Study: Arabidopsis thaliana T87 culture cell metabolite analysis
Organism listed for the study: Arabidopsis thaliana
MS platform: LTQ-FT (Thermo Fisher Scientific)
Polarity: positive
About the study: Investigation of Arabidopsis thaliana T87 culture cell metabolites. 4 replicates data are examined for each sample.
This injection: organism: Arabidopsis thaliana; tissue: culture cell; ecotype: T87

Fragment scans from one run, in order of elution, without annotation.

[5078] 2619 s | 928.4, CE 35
895.8/0.076
621.2/1.000
589.3/0.073
561.3/0.069

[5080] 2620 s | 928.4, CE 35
895.9/0.095
621.2/1.000
589.3/0.083
561.3/0.069

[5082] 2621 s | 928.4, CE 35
895.9/0.095
621.2/1.000
589.3/0.075
561.3/0.074

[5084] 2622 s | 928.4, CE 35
896.0/0.081
622.4/0.020
621.2/1.000
589.3/0.081
561.2/0.063

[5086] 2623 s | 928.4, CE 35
895.9/0.094
621.2/1.000
589.2/0.087
561.3/0.064

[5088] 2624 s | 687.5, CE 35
668.3/0.046
641.0/0.029
640.0/0.032
575.5/1.000
574.4/0.691
573.4/0.529
527.3/0.324
430.0/0.034
429.0/0.022
421.2/0.023
317.3/0.055

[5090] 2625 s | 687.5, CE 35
669.2/0.024
668.4/0.023
641.9/0.027
640.8/0.024
640.0/0.025
575.4/1.000
574.4/0.741
573.4/0.496
527.3/0.347
431.1/0.025
429.9/0.065
365.1/0.021
341.0/0.021
318.3/0.049
317.2/0.044
313.3/0.028

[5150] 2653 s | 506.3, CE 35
488.7/0.499
488.0/0.067
487.0/0.029
471.2/1.000
327.0/0.691
309.3/0.099
235.1/0.080
217.2/0.031

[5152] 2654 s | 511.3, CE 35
500.1/0.059
494.1/0.124
493.3/0.067
492.0/0.074
486.6/0.061
484.6/0.037
482.3/0.047
475.3/0.039
474.2/0.045
467.2/0.039
465.0/0.110
463.5/0.031
453.4/0.053
451.1/0.058
443.4/0.036
442.0/0.036
441.2/0.073
437.6/0.036
414.9/0.050
391.4/0.049
383.3/0.035
380.3/0.092
377.2/0.044
363.6/0.129
349.3/0.389
345.2/0.053
311.1/0.038
284.4/0.049
283.3/0.058
265.2/0.194
260.2/0.181
259.2/1.000
247.3/0.046
204.1/0.053
203.0/0.752
185.0/0.115

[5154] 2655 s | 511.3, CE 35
500.8/0.107
497.3/0.041
494.2/0.077
493.2/0.310
491.9/0.152
486.3/0.121
483.1/0.042
481.0/0.213
475.4/0.070
474.4/0.078
467.2/0.042
464.9/0.178
458.4/0.070
455.1/0.234
452.4/0.054
424.8/0.047
417.3/0.057
384.1/0.088
382.1/0.070
365.8/0.065
350.3/0.061
349.2/0.448
327.1/0.049
313.3/0.042
292.2/0.046
285.0/0.096
283.3/0.055
268.0/0.042
265.3/0.130
263.4/0.046
259.2/1.000
248.9/0.048
248.2/0.047
204.1/0.052
203.0/0.745
185.1/0.350

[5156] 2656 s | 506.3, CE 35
488.7/0.482
487.7/0.060
471.2/1.000
327.1/0.673
309.2/0.094
235.3/0.100
217.2/0.032

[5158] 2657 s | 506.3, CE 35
488.8/0.492
487.8/0.073
471.2/1.000
327.0/0.706
309.3/0.081
235.2/0.083
217.3/0.034

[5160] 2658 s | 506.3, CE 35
488.7/0.508
487.4/0.041
471.2/1.000
327.0/0.716
309.2/0.098
235.1/0.095
217.2/0.033

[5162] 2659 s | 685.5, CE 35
668.3/0.024
667.3/0.042
666.4/0.035
649.3/0.021
640.2/0.039
639.2/0.111
626.5/0.050
625.4/0.195
623.4/0.044
574.3/0.020
573.4/1.000
430.0/0.021
429.1/0.074
341.1/0.023
317.3/0.061
261.3/0.020

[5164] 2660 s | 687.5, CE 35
669.4/0.024
667.6/0.023
666.5/0.022
651.2/0.035
650.1/0.029
642.1/0.033
641.1/0.214
640.2/0.062
639.2/0.091
633.3/0.038
627.2/0.037
625.3/0.064
575.4/1.000
574.4/0.771
573.4/0.475
521.0/0.063
479.1/0.093
431.1/0.024
430.1/0.044
428.9/0.026
419.0/0.027
407.0/0.021
389.1/0.043
359.2/0.031
341.1/0.021
318.4/0.027
317.4/0.084

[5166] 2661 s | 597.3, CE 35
580.1/0.119
579.1/0.731
562.3/0.232
561.2/0.877
550.9/0.040
511.4/0.036
354.2/0.047
353.1/0.121
337.2/1.000
335.2/0.094
262.3/0.026
261.3/0.068
243.3/0.051

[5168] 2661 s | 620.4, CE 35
603.3/0.065
440.2/0.024
423.1/1.000
405.2/0.036
387.2/0.061
369.4/0.040
357.3/0.037
283.1/0.327

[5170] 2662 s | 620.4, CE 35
603.3/0.044
602.6/0.026
423.0/1.000
405.3/0.040
387.3/0.060
369.3/0.040
357.2/0.035
283.0/0.224

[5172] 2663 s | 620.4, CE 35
603.2/0.045
585.1/0.021
423.1/1.000
405.2/0.045
387.3/0.044
369.3/0.041
357.4/0.041
283.0/0.221

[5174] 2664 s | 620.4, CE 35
603.2/0.037
440.0/0.020
423.1/1.000
405.2/0.032
387.3/0.057
369.2/0.038
357.2/0.045
283.0/0.193

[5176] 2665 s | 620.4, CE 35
603.2/0.033
585.0/0.028
440.0/0.022
424.2/0.022
423.1/1.000
405.2/0.041
387.3/0.055
369.2/0.059
357.3/0.040
283.1/0.169

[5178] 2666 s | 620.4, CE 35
603.3/0.032
424.2/0.031
423.1/1.000
405.2/0.040
387.3/0.057
369.4/0.040
357.3/0.033
283.0/0.150

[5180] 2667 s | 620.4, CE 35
603.3/0.039
423.1/1.000
405.3/0.044
387.3/0.051
369.2/0.037
357.3/0.038
283.0/0.123

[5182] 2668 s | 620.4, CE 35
603.2/0.026
423.1/1.000
405.2/0.041
387.3/0.059
369.3/0.034
357.4/0.037
283.1/0.117

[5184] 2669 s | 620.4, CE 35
603.1/0.039
585.0/0.020
423.1/1.000
405.2/0.040
387.4/0.057
369.3/0.042
357.3/0.035
283.0/0.116

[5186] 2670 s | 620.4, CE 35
603.2/0.046
423.1/1.000
405.3/0.046
387.2/0.069
369.3/0.051
357.3/0.042
283.1/0.131

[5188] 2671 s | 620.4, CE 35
603.1/0.067
561.3/0.022
423.1/1.000
405.3/0.048
387.2/0.049
369.4/0.035
357.3/0.046
283.1/0.124

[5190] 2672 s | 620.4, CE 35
603.3/0.060
561.4/0.023
424.1/0.023
423.2/1.000
405.3/0.039
387.2/0.055
369.4/0.042
357.4/0.045
283.1/0.128

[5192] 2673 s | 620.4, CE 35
603.2/0.069
602.6/0.028
585.0/0.026
561.2/0.028
560.2/0.029
424.2/0.027
423.1/1.000
405.3/0.046
387.2/0.059
369.3/0.038
357.2/0.044
283.1/0.175

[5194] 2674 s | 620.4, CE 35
604.2/0.025
603.2/0.086
602.5/0.020
585.1/0.026
561.2/0.029
424.1/0.022
423.1/1.000
405.2/0.039
387.3/0.067
369.3/0.060
357.4/0.048
283.1/0.139

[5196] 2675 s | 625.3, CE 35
606.3/0.030
577.3/0.057
563.4/0.028
464.4/0.158
463.3/0.612
446.3/0.247
445.2/1.000
426.2/0.025
391.0/0.027
373.2/0.052

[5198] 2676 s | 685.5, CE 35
683.3/0.020
667.2/0.044
666.2/0.025
665.2/0.031
651.3/0.027
639.2/0.074
638.1/0.030
626.3/0.086
625.3/0.251
623.2/0.021
574.5/0.021
573.4/1.000
571.4/0.021
504.9/0.098
430.0/0.037
428.9/0.076
355.2/0.025
343.3/0.126
341.0/0.038
325.2/0.046
317.4/0.061

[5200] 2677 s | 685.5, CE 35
667.2/0.048
666.3/0.031
665.5/0.023
649.1/0.023
638.2/0.026
626.4/0.065
625.3/0.164
573.4/1.000
571.4/0.023
505.0/0.051
504.3/0.037
430.9/0.023
430.0/0.027
429.1/0.064
343.2/0.148
341.0/0.029
325.3/0.037
317.3/0.072

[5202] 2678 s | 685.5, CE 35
683.3/0.026
667.1/0.054
666.4/0.032
665.3/0.028
655.1/0.021
638.9/0.031
637.9/0.026
627.4/0.022
626.3/0.073
625.2/0.182
623.6/0.021
574.4/0.026
573.4/1.000
504.7/0.099
430.0/0.028
429.0/0.054
344.1/0.023
343.2/0.120
340.9/0.034
325.3/0.072
317.3/0.101
313.3/0.021

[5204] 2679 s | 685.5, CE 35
667.4/0.029
666.6/0.028
638.1/0.033
626.4/0.039
625.3/0.117
574.5/0.024
573.4/1.000
504.7/0.079
429.1/0.053
344.1/0.025
343.1/0.136
341.1/0.034
325.2/0.042
317.4/0.071

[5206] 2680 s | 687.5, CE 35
669.4/0.040
668.3/0.050
667.4/0.063
642.1/0.020
641.0/0.102
639.5/0.043
575.5/1.000
574.5/0.690
573.5/0.607
527.4/0.228
521.2/0.020
505.8/0.025
479.0/0.038
431.2/0.044
430.2/0.039
429.1/0.034
344.1/0.022
317.3/0.071
313.4/0.024

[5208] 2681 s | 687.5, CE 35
669.1/0.020
668.2/0.040
667.4/0.028
642.2/0.022
641.3/0.029
640.6/0.029
639.2/0.028
625.4/0.025
575.4/1.000
574.4/0.759
573.5/0.724
527.4/0.231
431.0/0.025
429.9/0.033
429.0/0.031
359.4/0.022
318.3/0.021
317.2/0.076
313.3/0.027

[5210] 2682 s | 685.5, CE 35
683.2/0.031
667.3/0.048
666.3/0.042
638.1/0.021
625.4/0.051
573.4/1.000
571.3/0.021
504.6/0.092
429.0/0.078
343.1/0.121
341.0/0.026
325.4/0.046
317.3/0.085

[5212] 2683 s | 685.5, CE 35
683.4/0.036
667.3/0.028
666.4/0.038
651.3/0.021
649.1/0.021
640.0/0.020
639.2/0.029
638.1/0.036
625.3/0.048
573.4/1.000
572.8/0.078
571.2/0.022
538.0/0.023
504.6/0.081
430.0/0.021
429.0/0.092
344.1/0.021
343.1/0.106
341.0/0.026
325.2/0.033
317.3/0.079

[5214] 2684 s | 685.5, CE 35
683.3/0.060
667.5/0.037
666.6/0.037
665.4/0.025
648.6/0.028
639.2/0.034
638.2/0.047
625.3/0.039
574.4/0.035
573.4/1.000
538.3/0.025
504.6/0.074
430.0/0.024
429.1/0.112
343.1/0.133
342.0/0.023
341.1/0.029
325.2/0.039
317.4/0.079
